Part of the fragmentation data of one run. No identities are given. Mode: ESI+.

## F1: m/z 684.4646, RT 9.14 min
strong (>30%): 684.468
medium (5-30%): 680.955 681.455
weak (<5%): 87.046 157.128 331.211 337.112 338.116 339.118 365.143 366.147 367.149 385.241 447.298 533.340 621.426 661.458 661.966 662.456 662.961 680.463 680.829 681.578 681.620 681.961 682.464 682.521 682.938

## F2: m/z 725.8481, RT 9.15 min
strong (>30%): 725.845
medium (5-30%): 117.093 233.179 389.256 447.302 563.386 593.344 621.337 622.335 723.404 723.510
weak (<5%): 157.110 175.135 186.125 313.203 331.213 390.258 409.277 496.337 505.344 519.269 594.342 599.439 621.426 667.341 679.473

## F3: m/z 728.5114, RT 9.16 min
strong (>30%): 728.512
medium (5-30%): 725.509 725.847 726.181
weak (<5%): 117.092 157.105 175.135 186.128 389.257 447.303 505.343 679.470 724.983 725.989 726.516 726.851

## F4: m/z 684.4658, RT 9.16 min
strong (>30%): 684.467
medium (5-30%): 680.958 681.458
weak (<5%): 87.046 203.132 337.105 365.143 366.147 367.152 632.450 661.460 661.962 662.461 662.973 680.451 680.881 681.548 681.614 681.956 682.408 682.490 682.558 682.962

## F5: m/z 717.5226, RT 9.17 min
strong (>30%): 117.092 157.106 175.135 233.177 389.258 447.298 505.342 563.385 621.431 679.473 715.538
medium (5-30%): 81.033 99.081 118.097 186.127 313.203 331.217 371.242 390.259 438.294 448.301 506.343 622.437 680.481 684.464 684.969 696.609 714.542

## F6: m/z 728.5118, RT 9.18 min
strong (>30%): 728.511
medium (5-30%): 725.509 725.845
weak (<5%): 117.092 175.135 389.259 447.303 505.342 563.384 621.427 724.983 726.179 726.513 726.848

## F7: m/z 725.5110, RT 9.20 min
strong (>30%): 723.403 725.510
medium (5-30%): 117.093 157.107 175.136 186.127 215.147 233.179 313.202 331.214 337.109 389.256 447.298 505.342 563.386 621.428 667.343 679.472 723.534
weak (<5%): 599.438 622.428 680.477

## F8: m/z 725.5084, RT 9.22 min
strong (>30%): 725.512
medium (5-30%): 117.093 175.136 186.127 313.204 331.212 337.110 389.258 447.301 505.344 563.385 621.429 679.469 723.406 723.509
weak (<5%): 99.082 157.106 233.177 390.260 448.304 506.346 564.390 622.431 667.344 680.466

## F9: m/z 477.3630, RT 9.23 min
strong (>30%): 462.417 477.365
medium (5-30%): 463.424 475.410
weak (<5%): 474.418 475.322

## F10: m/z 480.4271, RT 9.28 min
strong (>30%): 462.417 463.421 480.429
medium (5-30%): 464.422 477.361 478.366
weak (<5%): 477.439

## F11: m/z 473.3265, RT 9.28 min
strong (>30%): 305.134 361.198
medium (5-30%): 249.071 306.139 337.111 362.199 417.265 418.269 473.331
weak (<5%): 261.113 470.453 471.340

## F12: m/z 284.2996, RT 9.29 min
strong (>30%): 284.299
medium (5-30%): 70.067 266.285
weak (<5%): 80.951

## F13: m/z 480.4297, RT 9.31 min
strong (>30%): 462.417 463.422 480.429
medium (5-30%): 464.422 477.361
weak (<5%): 477.440 478.359

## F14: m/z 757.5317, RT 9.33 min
strong (>30%): 757.533
weak (<5%): 117.093 175.135 186.128 389.259 447.300 505.341 563.389 728.518 754.004 754.519 755.526 755.572

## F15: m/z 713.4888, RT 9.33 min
strong (>30%): 713.487
weak (<5%): 87.046 115.076 117.093 157.123 175.137 186.127 371.248 389.259 438.296 447.301 505.347 583.393 661.461 679.474 690.489 690.990 691.488 692.583 693.579 709.978 710.434 710.479 710.536 711.437 711.496 711.548 711.986

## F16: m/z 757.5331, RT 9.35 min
strong (>30%): 757.533
weak (<5%): 117.093 175.134 389.257 447.300 505.342 563.383 754.003 754.520 755.536 755.576

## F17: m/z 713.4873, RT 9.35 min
strong (>30%): 713.487
weak (<5%): 87.044 108.087 117.094 233.178 389.257 409.273 438.298 447.299 467.319 496.329 505.343 525.361 563.385 642.435 643.442 679.470 690.480 690.987 691.489 692.000 692.579 696.604 709.976 710.475 710.973 711.502 711.551

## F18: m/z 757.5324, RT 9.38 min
strong (>30%): 757.533
weak (<5%): 117.093 389.258 447.299 505.343 621.425 755.576

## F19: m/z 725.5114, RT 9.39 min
strong (>30%): 725.510
medium (5-30%): 723.405
weak (<5%): 117.093 186.128 380.255 389.262 409.278 409.781 438.294 438.801 447.302 467.322 485.360 496.337 496.844 505.339 554.379 563.383 593.344 594.347 621.334 621.427 667.346 679.476 722.505 722.814 723.506 724.005

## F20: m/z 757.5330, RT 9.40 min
strong (>30%): 757.533
weak (<5%): 117.092 389.257 447.301 505.343 563.385 621.427

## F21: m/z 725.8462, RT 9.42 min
strong (>30%): 725.845
weak (<5%): 186.126 233.181 380.253 389.260 409.270 438.294 447.301 467.325 467.818 496.337 496.839 505.344 525.359 554.381 563.385 593.340 594.345 621.334 621.433 622.334 679.473 722.483 722.813 723.420 723.465 723.512

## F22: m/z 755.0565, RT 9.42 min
strong (>30%): 117.092 157.105 175.135 186.127 233.178 389.259 447.300 505.344 563.383 621.428 679.474 737.512 753.510 753.554
medium (5-30%): 99.081 157.124 215.148 313.200 331.214 371.246 390.263 457.323 506.346 564.389 622.429 680.474 751.527 752.530

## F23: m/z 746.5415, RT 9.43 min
strong (>30%): 117.092 157.106 175.136 233.179 331.215 389.257 447.301 505.342 506.345 563.386 621.428 679.470 725.509 725.848 726.180 737.516 743.016 743.509
medium (5-30%): 99.081 186.127 313.204 390.259 445.284 448.301 564.390 622.433 726.516 738.523

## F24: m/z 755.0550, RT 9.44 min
strong (>30%): 117.092 157.106 175.135 186.128 233.178 389.258 447.300 505.345 563.388 621.430 679.469 737.514 751.531 753.500 753.555
medium (5-30%): 215.149 313.203 331.214 390.259 448.302 506.344 564.387 622.435 680.475 738.511 752.511

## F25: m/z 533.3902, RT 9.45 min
strong (>30%): 533.390
medium (5-30%): 531.395
weak (<5%): 128.110 158.965 249.115 277.142 512.686 530.425 531.317

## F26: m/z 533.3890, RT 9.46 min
strong (>30%): 533.391
medium (5-30%): 531.394
weak (<5%): 90.978 129.989 158.967 249.112 401.303 513.021 530.367 530.445 530.494 531.504

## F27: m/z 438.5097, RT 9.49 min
strong (>30%): 436.400 438.510
weak (<5%): 184.888

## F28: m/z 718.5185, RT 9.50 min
strong (>30%): 117.092 175.135 186.126 233.177 262.256 263.258 371.246 380.251 389.257 409.273 409.776 438.293 447.294 467.317 467.821 496.336 496.839 505.343 525.358 554.381 554.878 583.402 715.541 716.536
medium (5-30%): 313.203 351.229 612.420 718.509

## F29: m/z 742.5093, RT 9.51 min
strong (>30%): 742.509
weak (<5%): 87.045 117.093 175.135 337.109 371.244 389.259 390.256 429.290 447.302 505.339 563.390 621.424 622.421 679.478 680.483 719.510 720.010 720.516 725.509 725.842 726.179 737.519 738.515 739.497 739.582 740.526 740.577

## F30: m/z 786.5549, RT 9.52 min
strong (>30%): 786.554
medium (5-30%): 757.533
weak (<5%): 117.092 226.953 233.182 313.206 389.259 445.242 447.298 505.340 506.346 563.387 621.423 756.520 757.023 758.040 758.534 783.529 783.610 784.607 785.043

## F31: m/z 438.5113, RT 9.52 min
strong (>30%): 436.400 438.511
weak (<5%): 71.087

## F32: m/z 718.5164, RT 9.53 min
strong (>30%): 117.091 380.256 389.257 409.272 409.777 438.293 438.798 447.301 467.315 496.341 496.846 505.341 563.385 679.470 715.506 715.540 716.507
medium (5-30%): 233.179 351.231 380.753 467.819 525.358 525.863 554.379 554.882 715.975 716.561 718.513

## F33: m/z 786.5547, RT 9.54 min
strong (>30%): 786.555
weak (<5%): 117.092 389.258 447.301 505.345 563.387 621.431 679.466 757.533 783.604 784.603

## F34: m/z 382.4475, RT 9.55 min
strong (>30%): 382.448
medium (5-30%): 381.134

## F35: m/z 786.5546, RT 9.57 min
strong (>30%): 786.555
weak (<5%): 117.092 389.258 447.300 505.344 563.388 621.427 783.610

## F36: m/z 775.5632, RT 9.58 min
strong (>30%): 115.076 117.092 157.106 175.135 186.127 233.178 313.204 389.260 447.301 448.305 505.342 563.384 621.426 679.473 737.515 742.508 743.021
medium (5-30%): 157.125 215.150 331.218 337.112 371.246 506.347 564.388 680.473 738.518 772.542 773.540

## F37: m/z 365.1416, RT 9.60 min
strong (>30%): 365.142
medium (5-30%): 90.978 158.965 243.102
weak (<5%): 105.035 184.891 226.956 244.107

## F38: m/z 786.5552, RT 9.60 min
strong (>30%): 786.554
weak (<5%): 117.092 447.300 505.342 563.387 621.429

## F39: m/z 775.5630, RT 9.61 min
strong (>30%): 117.093 157.107 175.136 186.127 233.178 313.203 389.258 447.301 505.343 563.385 621.430 679.471 737.516
medium (5-30%): 99.081 157.125 331.214 371.246 390.257 448.303 503.328 506.347 564.389 622.429 680.473 738.513 772.032 772.536 773.552

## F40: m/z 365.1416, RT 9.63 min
strong (>30%): 365.141
medium (5-30%): 90.977 158.966 243.104
weak (<5%): 184.890 226.954

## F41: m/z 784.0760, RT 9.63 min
strong (>30%): 117.093 157.105 175.136 186.127 233.178 331.216 389.258 447.301 505.342 563.384 621.427 622.431 679.471 737.517
medium (5-30%): 157.123 215.147 313.205 390.259 445.285 448.302 503.325 506.345 564.385 680.478 738.516 781.489 781.532 781.593

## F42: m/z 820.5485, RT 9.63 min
strong (>30%): 786.555 787.056 787.560
medium (5-30%): 788.057
weak (<5%): 785.545 786.049 788.558

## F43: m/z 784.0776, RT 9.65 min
strong (>30%): 117.093 157.105 175.135 186.127 233.178 313.203 331.214 389.257 447.300 505.340 563.386 564.389 621.428 622.434 679.470 737.512
medium (5-30%): 99.081 115.077 157.125 215.148 390.256 448.302 503.327 506.345 680.472 738.518 781.591 782.535

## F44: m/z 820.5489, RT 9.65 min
strong (>30%): 786.555 787.055 787.557
medium (5-30%): 788.059 788.563
weak (<5%): 785.542 786.042 817.562

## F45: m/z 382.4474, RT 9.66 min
strong (>30%): 382.448
medium (5-30%): 90.979
weak (<5%): 158.193

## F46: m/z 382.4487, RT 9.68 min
strong (>30%): 382.447

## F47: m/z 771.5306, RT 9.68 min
strong (>30%): 771.531
medium (5-30%): 447.298
weak (<5%): 87.046 117.092 157.126 175.136 186.128 226.954 233.178 313.204 331.214 389.255 503.330 505.344 563.386 621.428 679.472 725.513 725.844 726.182 737.511 748.531 768.518 768.558 769.217 769.447 769.541 769.943

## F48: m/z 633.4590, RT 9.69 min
strong (>30%): 211.098 226.955 633.459
medium (5-30%): 90.979 158.968 445.354 630.478 631.427 631.466
weak (<5%): 463.362 630.091 630.417 631.551

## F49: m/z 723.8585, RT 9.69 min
strong (>30%): 389.257 438.297 467.319 496.338 655.440 679.473 720.558 721.501 721.546
medium (5-30%): 117.092 175.136 186.126 313.205 351.232 380.252 409.281 438.793 447.304 496.843 505.346 525.863 563.390 657.457 722.142

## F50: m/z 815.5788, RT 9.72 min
strong (>30%): 815.575
medium (5-30%): 786.554 787.059
weak (<5%): 117.091 175.136 186.124 233.178 337.110 355.035 389.257 447.306 505.344 621.425 679.471 785.550 786.058 787.563 812.591 813.474 813.540 813.626 813.973

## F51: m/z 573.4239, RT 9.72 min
strong (>30%): 317.176 570.443 573.424
medium (5-30%): 164.925 261.113 315.162 318.179 319.196 337.110 365.140 383.338 571.411 571.444
weak (<5%): 262.122 277.224 320.197 338.115 366.147 551.378 561.386 570.324 571.352

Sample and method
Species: Homo sapiens
Acquired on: impact
Study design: Untargeted LC-MS/MS metabolomics of human urine and stool samples from people with type 1 diabetes and non-diabetic controls, with normal or overweight status. The design supports comparing disease groups and body-weight groups.
Method: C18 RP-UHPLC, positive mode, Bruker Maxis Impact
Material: Urine
Study: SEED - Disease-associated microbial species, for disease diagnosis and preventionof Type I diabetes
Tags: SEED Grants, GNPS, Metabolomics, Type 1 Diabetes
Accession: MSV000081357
